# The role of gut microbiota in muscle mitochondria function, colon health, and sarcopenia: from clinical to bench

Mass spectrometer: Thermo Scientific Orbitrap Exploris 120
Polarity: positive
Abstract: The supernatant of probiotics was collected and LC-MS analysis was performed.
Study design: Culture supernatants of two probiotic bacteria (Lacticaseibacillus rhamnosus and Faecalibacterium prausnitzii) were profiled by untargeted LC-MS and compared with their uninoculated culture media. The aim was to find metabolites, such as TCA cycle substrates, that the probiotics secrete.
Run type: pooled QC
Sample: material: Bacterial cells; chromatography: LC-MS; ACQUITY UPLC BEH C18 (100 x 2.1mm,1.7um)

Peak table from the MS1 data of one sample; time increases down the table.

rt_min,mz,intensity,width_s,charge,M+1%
4.64,396.7,4.6e5,3,-,-
4.65,657.3,2.2e6,3,1,33
4.65,333.2,1.4e6,4,1,14
4.65,683.8,1.4e6,3,1,28
4.65,473.2,1.1e6,4,-,-
4.65,507.7,9.6e5,3,1,40
4.65,750.8,9.0e5,2,1,64
4.65,684.3,8.6e5,3,-,-
4.65,335.2,5.9e5,3,-,-
4.66,878.9,1.6e6,3,1,57
4.66,879.4,1.6e6,3,-,-
4.66,751.4,1.1e6,3,-,-
4.66,1019.4,8.8e5,3,1,26
4.66,1018.9,7.4e5,3,1,62
4.66,508.3,7.3e5,4,-,-
4.66,847.9,6.0e5,3,-,-
4.66,848.4,5.8e5,3,-,-
4.66,635.7,5.2e5,3,-,-
4.67,483.2,3.7e6,4,1,13
4.67,303.2,2.0e6,3,1,11
4.67,436.2,1.5e6,3,-,-
4.67,706.2,1.5e6,3,-,-
4.67,951.4,1.1e6,3,1,31
4.67,871.4,6.4e5,4,-,-
4.67,871.9,5.5e5,4,1,48
4.67,507.3,4.8e5,5,-,-
4.68,589.8,6.9e6,3,1,19
4.68,590.3,4.1e6,3,-,-
4.68,203.1,3.4e6,6,1,8
4.68,411.2,1.9e6,4,1,12
4.68,483.7,1.7e6,4,-,-
4.68,994.8,1.3e6,3,-,-
4.68,819.1,1.0e6,3,1,40
4.68,950.9,1.0e6,3,1,56
4.68,791.4,1.0e6,3,1,41
4.68,411.7,9.3e5,3,-,-
4.68,686.7,8.0e5,3,-,-
4.68,791.9,8.0e5,3,-,-
4.68,687.0,7.3e5,3,-,-
4.68,456.2,7.2e5,3,-,-
4.68,436.7,7.2e5,4,-,-
4.68,872.4,6.4e5,3,1,37
4.68,691.8,5.1e5,3,-,-
4.68,1053.5,5.0e5,3,1,83
4.68,692.3,4.9e5,3,-,-
4.69,880.9,3.3e6,3,1,25
4.69,994.5,1.8e6,3,1,21
4.69,819.4,1.4e6,3,-,-
4.69,1059.4,1.0e6,3,1,22
4.69,819.7,9.5e5,3,-,-
4.69,994.2,8.5e5,3,1,86
4.69,1058.9,8.4e5,3,1,71
4.69,1054.0,6.1e5,3,-,-
4.69,1104.0,5.1e5,3,-,-
4.69,1103.5,4.8e5,3,1,60
4.69,564.8,4.7e5,3,-,-
4.70,880.4,3.6e6,3,1,51
4.70,564.3,7.1e5,3,-,-
4.70,707.2,5.6e5,5,-,-
4.71,823.4,2.2e6,3,1,42
4.71,823.9,1.7e6,3,1,19
4.71,517.3,1.6e6,3,1,27
4.71,561.8,1.4e6,3,1,21
4.71,259.2,9.8e5,3,-,-
4.71,562.3,8.9e5,3,-,-
4.71,569.3,7.6e5,4,-,-
4.71,568.9,7.1e5,3,-,-
4.71,549.2,6.5e5,3,-,-
4.71,961.4,6.0e5,3,1,51
4.71,852.9,5.8e5,4,1,51
4.71,853.4,5.8e5,4,-,-
4.71,549.6,4.7e5,3,-,-
4.73,730.3,4.3e6,3,-,-
4.73,730.0,3.9e6,3,1,29
4.73,730.7,2.6e6,3,-,-
4.73,464.7,8.0e5,3,-,-
4.73,679.8,5.1e5,4,1,40
4.74,784.4,1.3e6,3,1,21
4.74,784.0,1.0e6,3,1,35
4.74,784.7,9.3e5,3,1,40
4.75,133.1,2.6e6,6,-,-
4.75,747.9,1.7e6,3,1,38
4.75,670.8,1.5e6,3,1,27
4.75,671.3,9.6e5,3,-,-
4.75,504.2,8.0e5,3,-,-
4.75,291.2,6.1e5,4,-,-
4.75,869.4,5.1e5,3,-,-
4.75,340.2,4.8e5,3,-,-
4.76,175.1,2.9e6,3,-,-
4.76,748.4,1.4e6,5,1,21
4.76,115.1,5.8e5,7,-,-
4.76,546.3,5.1e5,3,-,-
4.77,442.7,2.6e6,4,1,17
4.77,443.2,1.4e6,4,-,-
4.77,652.6,1.2e6,3,-,-
4.77,653.0,9.9e5,3,-,-
4.77,638.3,8.5e5,4,1,28
4.77,427.7,7.7e5,3,-,-
4.77,709.4,7.2e5,3,-,-
4.77,638.8,6.8e5,3,-,-
4.77,709.9,6.0e5,2,-,-
4.77,515.3,5.4e5,3,-,-
4.77,1062.5,5.1e5,4,-,-
4.77,674.8,4.8e5,3,-,-
4.78,543.6,5.7e5,3,-,-
4.78,896.9,5.6e5,3,-,-
4.78,896.4,4.9e5,3,1,57
4.78,264.2,4.9e5,9,-,-
4.79,713.9,8.9e5,3,1,35
4.79,714.4,8.7e5,3,1,23
4.79,268.2,5.6e5,10,-,-
4.80,116.1,3.1e6,12,-,-
4.80,224.1,1.2e6,7,-,-
4.80,188.2,7.8e5,41,-,-
4.80,254.1,6.4e5,6,-,-
4.80,163.1,6.3e5,5,-,-
4.80,621.3,6.3e5,4,-,-
4.80,805.8,5.6e5,5,-,-
4.80,112.1,5.2e5,9,-,-
4.80,251.1,4.7e5,5,-,-
4.81,158.1,5.1e6,7,1,6
4.81,523.3,1.8e6,5,1,31
4.81,197.1,1.2e6,6,-,-
4.81,238.2,8.7e5,8,-,-
4.81,608.6,8.5e5,3,-,-
4.81,697.5,7.6e5,3,-,-
4.81,904.4,6.8e5,3,-,-
4.81,292.2,6.4e5,5,-,-
4.81,594.5,6.1e5,4,-,-
4.81,806.4,5.9e5,3,-,-
4.82,157.1,1.7e6,9,-,-
4.82,811.1,1.4e6,3,1,43
4.82,811.4,1.2e6,4,-,-
4.82,811.7,9.6e5,3,-,-
4.82,608.8,9.4e5,4,-,-
4.82,609.1,6.2e5,4,-,-
4.82,266.7,5.7e5,3,-,-
4.82,219.1,5.5e5,4,-,-
4.82,613.1,4.7e5,5,-,-
4.84,795.4,7.2e5,4,-,-
4.84,816.7,6.9e5,4,-,-
4.84,371.2,6.3e5,6,-,-
4.84,816.4,6.2e5,7,1,53
4.85,84.1,1.2e6,3,-,-
4.85,239.1,6.4e5,6,-,-
4.86,328.2,9.6e5,3,-,-
4.86,612.3,6.9e5,4,-,-
4.87,252.1,2.7e6,5,1,15
4.88,129.1,2.8e6,4,-,-
4.88,314.2,7.2e5,4,-,-
4.88,358.2,5.7e5,9,-,-
4.89,344.2,1.6e6,5,-,-
4.89,492.3,1.0e6,9,-,-
4.89,174.1,6.3e5,3,-,-
4.90,169.1,8.4e5,7,-,-
4.90,374.2,6.2e5,5,-,-
4.90,467.9,6.1e5,3,-,-
4.91,491.8,2.0e6,9,1,17
4.91,409.5,5.9e5,3,-,-
4.92,497.9,1.2e6,3,-,-
4.92,497.6,1.1e6,3,-,-
4.92,399.2,7.4e5,4,-,-
4.92,369.7,5.1e5,3,-,-
4.92,218.2,5.0e5,14,-,-
4.92,222.7,4.8e5,6,-,-
4.94,830.9,8.0e5,2,-,-
4.94,830.6,6.6e5,3,-,-
4.95,834.6,2.3e6,3,1,25
4.95,834.9,1.9e6,3,-,-
4.95,838.6,1.7e6,4,1,27
4.95,835.1,1.3e6,3,-,-
4.95,834.4,1.1e6,3,1,54
4.95,838.4,9.5e5,4,1,49
4.95,165.6,7.2e5,5,-,-
4.95,477.8,5.3e5,7,-,-
4.95,302.2,5.1e5,5,-,-
4.95,875.1,4.7e5,3,-,-
4.96,838.9,1.4e6,3,-,-
4.96,839.1,8.6e5,3,-,-
4.96,416.3,6.5e5,7,-,-
4.96,208.7,6.4e5,7,-,-
4.97,379.2,6.4e5,4,-,-
4.97,332.2,5.5e5,3,-,-
4.98,251.2,1.0e6,6,-,-
4.98,260.2,6.1e5,8,-,-
4.98,185.1,5.9e5,6,-,-
4.99,511.3,1.0e6,3,1,21
5.00,161.1,2.5e6,5,-,-
5.00,243.1,1.0e6,3,-,-
5.00,257.2,6.1e5,8,-,-
5.00,214.6,5.3e5,4,-,-
5.01,270.2,2.8e6,3,1,5
5.01,256.2,1.0e6,4,-,-
5.01,270.7,7.6e5,3,-,-
5.01,386.2,7.1e5,3,1,12
5.01,199.6,4.7e5,4,-,-
5.03,414.2,1.3e6,4,1,22
5.03,207.6,1.3e6,4,-,-
5.03,341.2,8.4e5,7,-,-
5.03,301.7,6.5e5,3,-,-
5.03,285.2,5.3e5,21,-,-
5.04,349.2,5.9e5,7,-,-
5.05,246.2,3.9e6,4,-,-
5.05,221.6,8.8e5,5,-,-
5.05,187.1,5.8e5,5,-,-
5.05,215.6,5.5e5,5,-,-
5.06,356.7,2.4e6,3,-,-
5.07,337.2,4.0e6,22,1,12
5.07,369.7,5.7e5,5,1,14
5.08,179.1,2.4e6,4,-,-
5.08,343.7,6.7e5,3,-,-
5.08,194.1,5.6e5,36,-,-
5.08,577.8,5.6e5,3,1,26
5.08,250.1,5.2e5,4,-,-
5.08,201.6,4.8e5,7,-,-
5.09,277.7,7.2e5,4,-,-
5.12,398.2,4.3e6,4,1,10
5.12,398.7,1.6e6,4,-,-
5.14,369.2,2.3e6,5,1,21
5.15,276.1,9.5e5,22,1,16
5.15,234.1,8.3e5,18,-,-
5.15,249.2,6.0e5,5,-,-
5.16,280.1,1.1e6,20,1,13
5.16,233.1,8.7e5,20,-,-
5.16,286.2,6.8e5,5,1,13
5.17,152.1,3.4e6,5,1,2
5.17,294.2,2.5e6,22,1,13
5.17,313.2,1.8e6,5,-,-
5.17,302.2,1.0e6,5,-,-
5.17,74.1,6.2e5,34,-,-
5.17,318.1,6.1e5,22,-,-
5.17,262.1,5.3e5,18,1,19
5.17,313.7,5.2e5,5,-,-
5.17,247.1,5.1e5,9,1,7
5.17,128.1,4.5e5,34,-,-
5.18,496.8,6.7e5,5,1,20
5.18,157.6,5.2e5,5,-,-
5.19,235.1,1.7e6,13,-,-
5.23,328.1,7.2e5,23,-,-
5.24,156.1,1.3e6,40,-,-
